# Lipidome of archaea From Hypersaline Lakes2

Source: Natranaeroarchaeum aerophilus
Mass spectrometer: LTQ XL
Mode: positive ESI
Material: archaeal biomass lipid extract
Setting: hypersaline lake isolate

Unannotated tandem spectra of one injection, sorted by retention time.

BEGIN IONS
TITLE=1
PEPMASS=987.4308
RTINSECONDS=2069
270.8420 100
288.8807 19
457.1690 21
739.5082 48
740.4646 31
741.4306 33
819.4596 72
820.4841 49
821.3586 51
875.4186 25
876.4383 19
877.4712 24
955.3226 73
956.3869 50
957.4183 49
969.3348 60
970.4070 28
971.3321 31
END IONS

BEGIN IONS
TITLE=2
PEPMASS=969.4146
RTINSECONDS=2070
216.9069 3
230.9184 8
248.8533 48
249.8993 3
602.9221 9
604.0721 5
621.0229 3
800.4752 2
934.4536 23
935.2781 46
936.2953 22
937.3004 51
938.3072 16
948.4338 45
949.2155 97
950.2317 55
951.3143 100
952.2139 33
END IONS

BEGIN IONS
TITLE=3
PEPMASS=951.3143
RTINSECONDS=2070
216.9715 7
230.9886 23
248.9240 100
249.9859 7
337.1693 11
402.2877 7
403.3080 25
404.3229 11
405.2984 11
435.0861 7
449.0808 7
529.0391 19
585.0320 72
586.1149 31
587.2020 8
602.9783 62
604.0228 19
605.2039 8
END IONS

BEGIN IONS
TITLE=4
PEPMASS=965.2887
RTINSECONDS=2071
230.9340 3
248.9445 21
585.0799 3
589.0552 2
603.0584 11
621.0322 5
797.2895 2
933.1966 45
934.2923 18
947.1458 100
948.1661 36
END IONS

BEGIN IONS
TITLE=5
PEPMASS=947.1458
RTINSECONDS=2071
216.9663 9
230.9840 13
248.9319 85
337.2432 9
343.3022 17
345.1494 18
401.1624 100
402.2730 15
435.2097 10
449.1976 8
529.1255 19
585.0577 96
586.1844 16
593.0607 8
602.9915 81
604.1627 13
649.1254 9
699.3819 17
END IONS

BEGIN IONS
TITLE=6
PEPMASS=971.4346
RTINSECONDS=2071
216.8721 2
230.9182 6
248.9040 46
249.8841 3
603.0363 3
803.2901 5
936.1455 8
937.3597 35
938.4529 25
939.2999 52
940.3923 20
950.2200 16
951.2779 79
952.4893 59
953.2465 100
954.2209 46
END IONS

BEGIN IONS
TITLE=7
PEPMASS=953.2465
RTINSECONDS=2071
216.9134 6
230.8635 15
248.8172 100
337.1468 14
405.3123 12
407.2400 8
435.2064 6
449.2633 6
528.9752 25
529.9492 7
570.9855 6
585.0724 50
586.1177 13
599.1060 21
603.0562 35
604.1390 12
655.1773 13
673.1298 6
END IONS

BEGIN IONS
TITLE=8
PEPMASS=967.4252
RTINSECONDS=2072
216.9096 2
230.8923 6
248.8952 35
585.3109 3
589.1017 3
603.0272 12
604.0104 3
621.0363 9
797.2551 2
798.3668 2
933.1426 46
934.2525 26
935.3049 24
936.2328 6
947.1974 100
948.2150 58
949.2534 55
950.2285 17
END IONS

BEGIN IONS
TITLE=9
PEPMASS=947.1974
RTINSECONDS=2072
230.9609 18
248.8616 100
343.1503 10
345.1360 21
401.1432 94
402.2922 22
435.0487 16
449.1716 12
529.1874 18
571.0717 13
585.0993 93
586.0831 21
593.1097 15
602.9474 97
604.0746 22
649.1484 11
699.4109 17
700.4070 10
END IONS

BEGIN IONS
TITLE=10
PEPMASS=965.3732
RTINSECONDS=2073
230.8574 3
248.9663 20
401.2149 3
585.1232 4
588.9737 3
603.0423 10
603.9639 2
621.0045 6
797.2709 3
933.2090 49
934.2259 20
947.1204 100
948.2766 45
END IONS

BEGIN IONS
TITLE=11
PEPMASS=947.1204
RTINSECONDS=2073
230.8930 10
248.8667 77
337.0706 9
343.1829 12
345.1567 18
401.2511 88
402.3137 19
435.1896 13
449.0269 10
529.0464 22
571.0865 9
585.1439 100
586.1666 15
592.9521 12
603.0101 69
603.9745 15
649.1550 9
699.4094 21
END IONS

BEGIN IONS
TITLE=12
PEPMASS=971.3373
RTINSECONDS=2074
217.0209 3
230.9565 8
248.8344 46
602.9839 4
604.1797 3
803.3197 3
936.2121 17
937.3083 40
938.4895 21
939.2820 48
940.3089 17
950.2126 41
951.2852 82
952.4734 59
953.2507 100
954.3130 47
END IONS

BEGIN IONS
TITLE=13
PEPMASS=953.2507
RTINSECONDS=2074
217.0175 7
230.9664 19
248.8276 100
249.9669 5
337.2705 10
404.2621 5
405.3060 14
435.0755 5
449.0786 7
529.0359 27
530.1264 7
571.1462 5
585.0150 48
586.2099 17
599.0064 10
602.9916 39
604.0756 11
655.0980 9
END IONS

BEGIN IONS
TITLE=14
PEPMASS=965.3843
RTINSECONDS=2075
230.9387 3
248.9267 20
401.2939 3
585.0253 3
589.1411 3
603.0523 12
621.0110 5
797.2460 3
933.3161 46
934.2341 16
947.2488 100
948.1835 40
END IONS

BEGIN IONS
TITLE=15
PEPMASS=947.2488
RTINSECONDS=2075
230.9466 19
248.8584 84
337.1578 9
343.2411 15
345.2339 16
401.2015 100
402.2054 20
435.1519 11
449.1985 9
529.0335 26
585.0315 98
586.0781 24
603.0097 89
604.0612 13
649.1301 12
667.2156 9
699.3936 23
727.2202 9
END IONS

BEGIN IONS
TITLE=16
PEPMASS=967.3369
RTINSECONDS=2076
230.8909 4
248.9040 31
401.2422 2
585.1011 3
589.0646 3
603.0098 12
604.1690 3
621.0211 6
797.2474 4
933.2413 47
934.2927 26
935.1995 15
936.3472 5
947.2747 100
948.2635 56
949.1894 32
950.1894 11
END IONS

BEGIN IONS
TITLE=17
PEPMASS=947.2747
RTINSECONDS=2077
230.9233 14
248.8534 93
337.2545 13
343.3000 13
345.2338 19
401.3168 93
402.3071 23
435.1569 11
449.0085 9
529.0109 18
585.0151 100
586.0743 28
593.0253 9
602.9722 85
604.0906 16
649.2020 10
699.4885 28
700.4235 10
END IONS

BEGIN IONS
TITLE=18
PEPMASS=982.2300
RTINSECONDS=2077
249.0459 15
250.0625 22
453.0159 14
586.1298 23
596.9606 13
663.1899 17
673.1569 13
735.5099 10
796.1559 17
945.3486 10
948.1523 24
949.4341 28
952.4018 27
961.6232 16
963.1646 47
965.3211 100
979.3194 28
980.2791 16
END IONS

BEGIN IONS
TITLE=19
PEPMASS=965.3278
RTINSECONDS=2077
230.9570 3
248.8863 22
585.1121 3
589.0995 3
603.1318 10
621.1138 6
797.3357 2
933.2519 45
934.2374 18
947.1911 100
948.1907 42
END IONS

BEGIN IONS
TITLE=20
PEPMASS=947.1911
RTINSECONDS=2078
216.9002 7
230.8274 17
247.1277 7
248.9247 84
337.2914 12
343.2601 19
345.2923 12
401.2708 99
402.2326 14
435.2308 10
449.2585 11
528.9655 20
585.1181 100
586.2365 15
603.0797 72
604.0290 12
649.0355 10
699.3871 15
END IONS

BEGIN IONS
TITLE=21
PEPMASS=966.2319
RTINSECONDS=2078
230.8513 3
248.8775 29
585.1437 2
586.1710 3
589.1721 3
603.0704 10
604.2630 5
621.1773 4
622.1373 3
798.1961 2
933.2984 28
934.2466 52
947.3809 87
948.2499 100
END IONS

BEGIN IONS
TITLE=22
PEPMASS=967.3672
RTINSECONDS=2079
230.8499 5
248.8583 28
585.1647 3
589.0965 3
603.1121 11
604.0984 3
621.1406 7
933.2925 43
934.2207 25
935.2156 14
936.2976 4
947.2344 100
948.2180 50
949.2164 30
950.2795 8
END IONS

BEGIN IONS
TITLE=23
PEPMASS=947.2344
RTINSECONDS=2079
216.9308 7
230.9069 11
248.8148 78
337.2049 9
343.1577 17
345.2196 19
401.1686 88
402.3537 19
449.1296 11
529.1012 18
571.0125 7
585.0589 100
586.1846 20
593.1054 8
603.0062 78
604.1360 16
699.5165 22
700.5399 11
END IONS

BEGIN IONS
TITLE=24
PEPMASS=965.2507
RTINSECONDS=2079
230.8651 3
248.9390 21
401.2291 3
585.0999 3
589.1151 2
603.0349 11
621.0794 5
797.2985 2
933.2124 46
934.2444 17
947.1949 100
948.2237 36
END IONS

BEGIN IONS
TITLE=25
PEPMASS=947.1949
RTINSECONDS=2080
230.8902 18
248.8221 84
337.0819 11
343.3140 14
345.2134 16
401.2145 100
402.3289 17
435.1076 11
449.1251 10
528.9500 24
570.9794 8
585.0670 92
586.1383 16
593.1072 9
603.0358 97
604.1582 14
649.1296 11
699.3848 25
END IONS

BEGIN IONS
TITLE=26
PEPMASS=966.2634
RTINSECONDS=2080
248.8063 19
585.1755 3
589.0219 3
603.0560 7
604.0822 5
620.9764 3
622.0092 3
933.1956 7
934.2942 52
947.1907 10
948.2446 100
END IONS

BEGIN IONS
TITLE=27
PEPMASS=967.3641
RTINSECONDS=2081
230.9260 4
248.9071 30
585.1418 3
589.1497 2
603.0443 10
604.0829 3
621.0067 6
622.1169 2
797.2205 3
933.1978 49
934.2047 26
935.3083 13
936.3276 3
947.1730 100
948.2287 55
949.2752 34
950.2695 7
END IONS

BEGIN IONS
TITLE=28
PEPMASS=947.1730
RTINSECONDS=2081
230.8901 11
248.8982 76
337.1638 12
343.2056 14
345.2656 17
401.2900 88
402.2668 19
435.0936 12
449.2057 11
529.0648 23
571.0247 6
585.1041 100
586.0867 21
593.1823 9
603.0475 85
604.1340 15
649.1356 6
699.5328 21
END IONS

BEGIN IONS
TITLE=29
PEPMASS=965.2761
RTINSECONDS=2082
230.9512 3
248.9634 22
401.2964 2
585.1291 3
589.1288 3
603.0146 12
621.0532 6
797.2575 3
933.2272 48
934.2615 18
947.1487 100
948.2361 42
END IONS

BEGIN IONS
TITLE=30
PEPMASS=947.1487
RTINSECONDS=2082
230.9705 16
248.8091 93
337.1646 12
343.2278 15
345.2856 16
401.2554 100
402.2815 25
435.1699 13
449.1620 12
529.1116 18
585.0306 100
586.1498 16
593.2272 9
603.0964 96
604.1331 15
649.2399 10
699.4465 27
700.5005 7
END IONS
